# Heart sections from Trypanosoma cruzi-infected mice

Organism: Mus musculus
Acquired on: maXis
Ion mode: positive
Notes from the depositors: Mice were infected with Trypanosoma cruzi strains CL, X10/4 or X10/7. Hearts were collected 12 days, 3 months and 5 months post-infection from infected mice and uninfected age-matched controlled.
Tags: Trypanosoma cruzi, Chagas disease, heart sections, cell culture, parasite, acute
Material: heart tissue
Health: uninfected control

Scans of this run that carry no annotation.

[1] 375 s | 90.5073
[74.9362, 999 / 85.5003, 754 / 86.4948, 716 / 88.0035, 302 / 84.9425, 264]

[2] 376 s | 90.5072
[88.0058, 999 / 85.5026, 386 / 88.0612, 170]

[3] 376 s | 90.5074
[88.0043, 999 / 79.0002, 472 / 74.9370, 391 / 86.9380, 310]
